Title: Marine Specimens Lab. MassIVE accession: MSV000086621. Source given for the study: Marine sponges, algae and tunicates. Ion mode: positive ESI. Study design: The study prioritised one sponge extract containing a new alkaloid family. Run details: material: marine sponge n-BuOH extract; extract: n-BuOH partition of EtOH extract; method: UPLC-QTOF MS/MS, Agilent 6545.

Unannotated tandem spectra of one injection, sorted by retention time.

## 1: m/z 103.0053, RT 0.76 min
* 91.919(3)
* 84.958(10)
* 77.035(13)
* 74.938(9)
* 74.919(3)
* 60.985(4)
* 60.080(5)
* 58.929(4)
* 58.065(100)
* 55.935(5)
* 52.030(3)
* 51.022(39)
* 50.013(17)

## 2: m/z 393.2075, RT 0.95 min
* 393.210(100)
* 358.078(6)
* 349.215(5)
* 296.987(6)
* 295.104(9)
* 279.170(5)
* 267.077(5)
* 262.949(9)
* 261.131(8)
* 254.913(9)
* 225.136(11)
* 184.070(6)
* 178.845(11)
* 177.104(6)
* 167.052(20)
* 156.070(10)
* 143.115(4)
* 136.062(4)
* 130.096(11)
* 123.073(10)
* 110.055(7)
* 100.911(5)
* 91.054(10)
* 89.071(9)
* 84.077(24)
* 72.076(12)
* 70.067(20)
* 61.006(14)

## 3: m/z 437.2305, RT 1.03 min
* 437.234(100)
* 420.219(6)
* 384.103(3)
* 338.039(5)
* 323.133(8)
* 265.092(4)
* 250.036(6)
* 247.070(1)
* 203.122(3)
* 195.027(9)
* 180.108(3)
* 176.107(5)
* 140.002(7)
* 85.030(9)
* 72.082(9)
* 58.963(9)

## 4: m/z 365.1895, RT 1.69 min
* 365.193(44)
* 277.140(78)
* 245.135(84)
* 210.961(45)
* 206.104(69)
* 191.089(67)
* 175.072(59)
* 173.127(49)
* 171.113(47)
* 163.148(65)
* 162.087(42)
* 158.094(48)
* 151.032(56)
* 147.061(50)
* 136.910(51)
* 136.062(66)
* 134.053(70)
* 131.086(75)
* 111.980(52)
* 109.098(44)
* 105.066(100)
* 86.095(62)
* 83.045(44)
* 79.051(75)
* 72.078(46)
* 67.053(78)
* 57.041(88)
* 55.052(95)

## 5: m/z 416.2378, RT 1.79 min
* 355.778(51)
* 284.191(43)
* 263.133(60)
* 248.870(43)
* 231.096(54)
* 225.147(55)
* 214.850(47)
* 203.120(97)
* 193.106(78)
* 185.104(77)
* 181.083(53)
* 175.044(78)
* 168.097(61)
* 162.016(44)
* 151.090(57)
* 148.077(45)
* 147.084(100)
* 140.138(84)
* 119.083(86)
* 105.105(51)
* 86.093(66)
* 84.078(86)
* 84.043(45)
* 81.072(55)
* 72.079(97)
* 70.067(69)
* 60.081(61)
* 55.017(61)

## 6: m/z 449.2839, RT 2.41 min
* 449.281(100)
* 434.295(27)
* 431.279(33)
* 415.241(23)
* 388.281(25)
* 375.247(21)
* 363.152(26)
* 357.235(24)
* 345.213(20)
* 224.142(22)
* 213.160(28)
* 205.186(24)
* 186.015(38)
* 181.105(23)
* 178.084(22)
* 175.995(31)
* 170.995(21)
* 155.080(39)
* 151.084(30)
* 140.041(37)
* 121.102(28)
* 112.991(28)
* 107.084(24)
* 105.067(67)
* 100.037(21)
* 95.087(29)
* 81.068(20)
* 72.085(26)

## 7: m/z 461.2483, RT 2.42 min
* 333.203(39)
* 332.184(22)
* 331.230(15)
* 331.187(64)
* 313.172(15)
* 273.169(13)
* 245.111(16)
* 243.127(22)
* 241.110(14)
* 234.153(14)
* 232.142(19)
* 231.133(36)
* 221.112(15)
* 219.086(15)
* 202.069(15)
* 193.070(16)
* 189.152(15)
* 178.093(16)
* 156.126(17)
* 149.055(36)
* 147.078(15)
* 134.034(49)
* 125.020(67)
* 124.043(22)
* 123.042(100)
* 122.031(17)
* 111.077(30)
* 55.053(15)

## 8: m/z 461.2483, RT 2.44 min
* 405.279(27)
* 401.277(18)
* 333.203(88)
* 331.184(79)
* 315.147(31)
* 311.150(18)
* 289.174(30)
* 263.006(17)
* 262.154(20)
* 249.151(18)
* 231.139(52)
* 215.095(25)
* 193.122(23)
* 191.098(30)
* 184.071(20)
* 177.086(21)
* 176.079(23)
* 163.070(18)
* 149.086(20)
* 135.107(31)
* 127.061(24)
* 125.019(33)
* 123.042(100)
* 122.102(40)
* 120.082(17)
* 109.067(35)
* 109.027(17)
* 69.031(29)

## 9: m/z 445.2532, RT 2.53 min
* 317.198(11)
* 316.189(30)
* 315.187(100)
* 272.165(14)
* 257.146(27)
* 244.138(14)
* 241.155(16)
* 178.121(10)
* 173.087(58)
* 165.067(10)
* 161.084(10)
* 160.081(40)
* 160.039(13)
* 159.075(11)
* 150.092(30)
* 147.070(10)
* 141.142(19)
* 132.093(14)
* 125.020(23)
* 124.042(14)
* 123.040(90)
* 97.064(10)
* 95.080(11)
* 94.067(12)
* 80.023(19)
* 74.058(67)
* 69.065(13)
* 57.030(10)

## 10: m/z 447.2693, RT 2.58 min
* 359.222(18)
* 318.205(12)
* 317.210(29)
* 291.068(14)
* 271.806(12)
* 260.176(18)
* 233.150(27)
* 223.098(19)
* 213.070(13)
* 201.124(19)
* 190.128(16)
* 165.087(21)
* 162.102(24)
* 155.087(14)
* 138.122(15)
* 135.081(15)
* 125.019(75)
* 123.041(100)
* 123.010(34)
* 117.064(11)
* 113.085(23)
* 107.085(26)
* 107.045(13)
* 95.084(27)
* 86.033(18)
* 79.051(20)
* 79.013(16)
* 74.059(16)

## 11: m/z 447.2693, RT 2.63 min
* 320.188(36)
* 319.182(100)
* 318.209(14)
* 317.208(71)
* 293.166(17)
* 247.132(21)
* 217.186(11)
* 217.151(27)
* 211.098(12)
* 187.144(17)
* 163.088(14)
* 162.101(17)
* 155.081(11)
* 151.063(17)
* 150.059(31)
* 148.977(13)
* 147.074(35)
* 125.021(34)
* 124.043(11)
* 123.039(69)
* 121.066(13)
* 107.080(13)
* 98.100(14)
* 96.014(10)
* 95.085(17)
* 94.041(16)
* 79.013(14)
* 69.028(23)

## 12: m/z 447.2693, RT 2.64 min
* 359.173(12)
* 319.135(58)
* 318.157(19)
* 317.153(79)
* 313.155(9)
* 247.038(10)
* 245.095(22)
* 227.093(22)
* 219.042(15)
* 206.099(13)
* 178.069(14)
* 177.075(10)
* 177.028(11)
* 175.022(10)
* 151.013(15)
* 150.014(14)
* 136.000(12)
* 131.033(14)
* 124.969(50)
* 124.031(9)
* 123.994(23)
* 122.993(100)
* 93.994(16)
* 86.048(12)
* 80.987(18)
* 79.983(18)
* 79.007(11)
* 54.979(18)

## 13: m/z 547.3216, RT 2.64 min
* 462.263(16)
* 458.186(12)
* 393.214(23)
* 390.187(38)
* 389.182(100)
* 373.147(19)
* 354.119(13)
* 353.202(12)
* 349.132(15)
* 346.147(15)
* 345.142(28)
* 298.169(17)
* 292.156(13)
* 224.115(12)
* 211.058(11)
* 181.031(20)
* 179.022(13)
* 149.045(17)
* 146.038(17)
* 145.042(13)
* 143.033(21)
* 132.052(24)
* 130.033(17)
* 105.060(16)
* 104.060(80)
* 86.049(38)
* 59.035(28)
* 56.924(25)

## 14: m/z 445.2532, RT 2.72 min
* 373.174(16)
* 359.171(19)
* 317.153(28)
* 317.116(14)
* 316.144(42)
* 315.140(100)
* 301.161(18)
* 257.096(22)
* 225.073(22)
* 216.058(30)
* 207.026(15)
* 182.981(16)
* 177.023(14)
* 161.002(23)
* 160.034(15)
* 159.052(15)
* 159.019(27)
* 131.037(16)
* 124.966(35)
* 122.992(60)
* 105.999(18)
* 97.052(20)
* 95.040(19)
* 85.018(14)
* 81.026(23)
* 80.983(30)
* 72.034(14)
* 70.020(17)

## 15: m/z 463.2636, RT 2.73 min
* 445.252(10)
* 375.204(8)
* 334.204(16)
* 333.203(100)
* 315.184(12)
* 289.173(7)
* 274.184(5)
* 235.132(5)
* 224.112(5)
* 217.121(5)
* 184.061(5)
* 177.052(7)
* 173.120(8)
* 153.077(4)
* 153.047(11)
* 149.038(4)
* 147.071(5)
* 140.029(6)
* 135.039(20)
* 125.040(7)
* 125.019(26)
* 123.040(22)
* 121.093(10)
* 112.037(8)
* 107.034(6)
* 83.046(5)
* 57.029(4)
* 55.051(6)

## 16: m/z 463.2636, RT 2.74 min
* 401.220(4)
* 377.170(2)
* 376.168(3)
* 375.235(2)
* 375.164(7)
* 335.163(7)
* 334.157(18)
* 333.151(100)
* 327.120(2)
* 315.141(6)
* 290.126(3)
* 289.122(5)
* 287.101(3)
* 246.105(2)
* 233.094(2)
* 207.075(5)
* 178.082(4)
* 164.064(2)
* 163.016(3)
* 161.012(2)
* 152.988(3)
* 135.994(4)
* 134.993(17)
* 126.017(3)
* 124.969(5)
* 122.991(2)
* 93.989(5)
* 67.009(4)

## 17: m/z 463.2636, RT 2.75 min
* 376.222(3)
* 376.201(4)
* 375.201(8)
* 375.150(3)
* 363.233(5)
* 363.204(6)
* 335.218(4)
* 334.206(16)
* 333.203(100)
* 316.187(4)
* 315.184(6)
* 290.178(3)
* 289.166(3)
* 275.150(6)
* 250.112(2)
* 220.102(3)
* 218.136(5)
* 216.099(5)
* 177.051(7)
* 151.058(6)
* 149.055(4)
* 135.041(22)
* 125.019(14)
* 123.081(6)
* 123.039(15)
* 119.085(3)
* 107.045(3)
* 93.033(5)

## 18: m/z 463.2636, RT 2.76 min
* 376.204(12)
* 375.207(17)
* 334.211(11)
* 333.205(100)
* 333.128(13)
* 315.187(6)
* 288.187(10)
* 287.154(11)
* 275.169(12)
* 264.145(9)
* 263.156(9)
* 262.149(11)
* 246.149(7)
* 217.158(8)
* 194.086(7)
* 179.105(9)
* 177.080(6)
* 158.098(8)
* 153.048(11)
* 138.044(6)
* 135.040(72)
* 125.022(14)
* 123.038(31)
* 121.029(7)
* 93.070(8)
* 80.019(10)
* 58.072(14)
* 55.052(8)

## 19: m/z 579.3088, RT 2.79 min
* 537.179(23)
* 463.270(27)
* 433.319(31)
* 406.224(23)
* 405.227(36)
* 362.207(25)
* 306.168(27)
* 287.163(100)
* 263.121(26)
* 246.128(26)
* 245.166(28)
* 218.051(26)
* 197.079(72)
* 186.125(24)
* 186.089(31)
* 185.009(30)
* 184.073(73)
* 179.067(40)
* 163.111(28)
* 161.047(24)
* 151.040(82)
* 149.094(28)
* 140.068(47)
* 138.069(23)
* 123.043(26)
* 105.069(25)
* 86.094(23)
* 59.071(63)

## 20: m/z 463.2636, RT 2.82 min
* 373.226(12)
* 334.230(13)
* 333.204(47)
* 315.193(13)
* 300.207(11)
* 299.196(36)
* 272.170(13)
* 245.152(32)
* 191.913(16)
* 187.109(13)
* 186.134(11)
* 177.088(15)
* 160.088(11)
* 147.077(12)
* 129.067(14)
* 126.022(15)
* 125.046(17)
* 125.021(48)
* 124.046(12)
* 123.041(100)
* 103.009(20)
* 96.018(15)
* 95.008(14)
* 94.036(23)
* 93.033(24)
* 82.002(14)
* 79.018(12)
* 55.053(13)

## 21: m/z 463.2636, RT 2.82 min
* 413.223(19)
* 375.213(14)
* 333.195(16)
* 316.208(14)
* 275.119(13)
* 273.178(29)
* 245.145(43)
* 206.133(40)
* 197.075(23)
* 179.070(14)
* 177.089(17)
* 161.092(29)
* 161.053(13)
* 139.035(18)
* 126.022(18)
* 125.131(20)
* 125.021(100)
* 123.042(80)
* 121.055(22)
* 109.098(26)
* 109.025(13)
* 106.041(19)
* 104.111(16)
* 97.022(16)
* 94.041(32)
* 87.041(13)
* 80.022(52)
* 79.015(20)

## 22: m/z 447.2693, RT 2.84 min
* 430.253(16)
* 372.929(17)
* 319.191(14)
* 318.205(36)
* 317.205(70)
* 275.186(25)
* 264.164(19)
* 259.158(20)
* 258.184(19)
* 219.182(24)
* 205.054(21)
* 190.129(19)
* 189.081(21)
* 171.108(15)
* 161.089(15)
* 152.069(17)
* 135.113(14)
* 135.096(24)
* 131.044(14)
* 125.017(77)
* 123.037(100)
* 122.026(16)
* 110.066(28)
* 109.059(27)
* 98.979(20)
* 94.037(14)
* 81.067(16)
* 79.012(34)

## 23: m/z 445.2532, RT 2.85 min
* 341.206(23)
* 318.209(19)
* 317.208(58)
* 316.196(31)
* 315.194(49)
* 274.182(13)
* 259.244(10)
* 259.168(21)
* 257.196(10)
* 257.148(10)
* 231.170(11)
* 203.100(14)
* 200.024(11)
* 190.093(19)
* 189.085(12)
* 168.084(14)
* 161.097(15)
* 137.045(15)
* 126.021(10)
* 125.019(73)
* 123.041(100)
* 122.066(10)
* 107.085(18)
* 107.046(15)
* 79.014(12)
* 71.087(11)
* 69.067(19)
* 57.033(18)

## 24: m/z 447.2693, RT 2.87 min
* 319.169(12)
* 318.159(23)
* 317.149(19)
* 274.137(19)
* 260.118(44)
* 259.114(90)
* 256.132(14)
* 241.095(16)
* 231.130(12)
* 231.117(14)
* 205.081(13)
* 190.041(20)
* 187.051(14)
* 177.070(16)
* 162.042(18)
* 145.046(11)
* 138.987(13)
* 135.999(11)
* 124.971(87)
* 122.993(100)
* 109.052(10)
* 99.029(11)
* 95.040(30)
* 91.011(19)
* 81.022(15)
* 79.975(13)
* 70.031(18)
* 69.028(16)

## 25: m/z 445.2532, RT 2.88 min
* 318.155(5)
* 317.153(21)
* 315.137(15)
* 274.138(12)
* 260.117(19)
* 259.113(91)
* 241.107(8)
* 231.115(29)
* 231.084(17)
* 203.048(12)
* 191.123(7)
* 190.044(20)
* 159.064(6)
* 136.007(5)
* 133.051(8)
* 124.970(33)
* 122.991(100)
* 121.049(10)
* 109.053(6)
* 109.014(10)
* 107.036(17)
* 106.997(5)
* 105.989(5)
* 95.038(9)
* 93.020(9)
* 81.024(14)
* 79.979(6)
* 55.015(5)

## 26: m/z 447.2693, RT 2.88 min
* 369.175(20)
* 317.154(21)
* 274.133(36)
* 260.114(17)
* 259.116(100)
* 231.122(41)
* 229.103(31)
* 218.073(17)
* 213.062(16)
* 203.081(17)
* 197.022(30)
* 187.054(25)
* 177.070(16)
* 170.059(17)
* 159.062(21)
* 133.052(19)
* 124.973(53)
* 123.066(45)
* 122.991(93)
* 116.943(17)
* 112.031(24)
* 111.033(22)
* 106.997(16)
* 95.036(30)
* 92.983(18)
* 81.026(20)
* 78.958(20)
* 67.009(20)

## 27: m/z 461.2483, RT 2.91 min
* 333.149(13)
* 332.137(37)
* 331.135(100)
* 310.170(7)
* 287.145(7)
* 260.110(11)
* 260.077(8)
* 259.115(14)
* 255.082(9)
* 249.140(8)
* 232.091(8)
* 230.029(10)
* 218.105(8)
* 217.029(10)
* 203.052(9)
* 202.082(8)
* 187.053(19)
* 179.012(10)
* 164.908(9)
* 164.028(8)
* 163.015(8)
* 124.970(28)
* 122.991(45)
* 122.019(10)
* 97.052(8)
* 87.023(8)
* 84.035(13)
* 79.979(14)

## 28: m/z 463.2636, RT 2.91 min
* 376.168(21)
* 354.125(20)
* 333.151(100)
* 315.151(21)
* 291.192(23)
* 279.063(18)
* 277.042(21)
* 275.129(18)
* 273.119(48)
* 248.013(32)
* 233.066(24)
* 191.049(26)
* 177.029(23)
* 162.984(30)
* 154.972(25)
* 126.968(39)
* 124.970(47)
* 123.996(24)
* 122.990(45)
* 120.003(26)
* 112.002(28)
* 106.999(34)
* 105.992(23)
* 104.982(32)
* 101.058(18)
* 91.004(19)
* 85.018(21)
* 60.040(21)

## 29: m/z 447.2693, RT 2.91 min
* 359.168(7)
* 356.188(10)
* 319.174(8)
* 318.162(22)
* 317.158(100)
* 310.173(12)
* 299.137(16)
* 287.060(9)
* 259.112(32)
* 241.095(18)
* 220.080(13)
* 211.001(12)
* 185.040(7)
* 179.053(9)
* 176.063(7)
* 164.978(8)
* 163.057(9)
* 163.021(9)
* 147.023(8)
* 124.969(31)
* 122.994(56)
* 121.011(17)
* 119.033(8)
* 109.050(11)
* 107.037(7)
* 105.019(11)
* 92.983(10)
* 79.013(8)

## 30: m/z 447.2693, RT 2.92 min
* 357.214(16)
* 318.213(25)
* 317.211(100)
* 275.202(15)
* 274.188(13)
* 261.122(12)
* 259.173(26)
* 246.156(11)
* 245.143(18)
* 230.155(16)
* 209.062(11)
* 203.178(14)
* 188.110(14)
* 162.095(11)
* 161.126(11)
* 147.076(11)
* 144.104(11)
* 137.057(16)
* 131.082(24)
* 129.105(11)
* 125.019(31)
* 123.039(54)
* 120.038(16)
* 119.044(12)
* 117.066(14)
* 109.025(15)
* 94.037(11)
* 80.022(25)
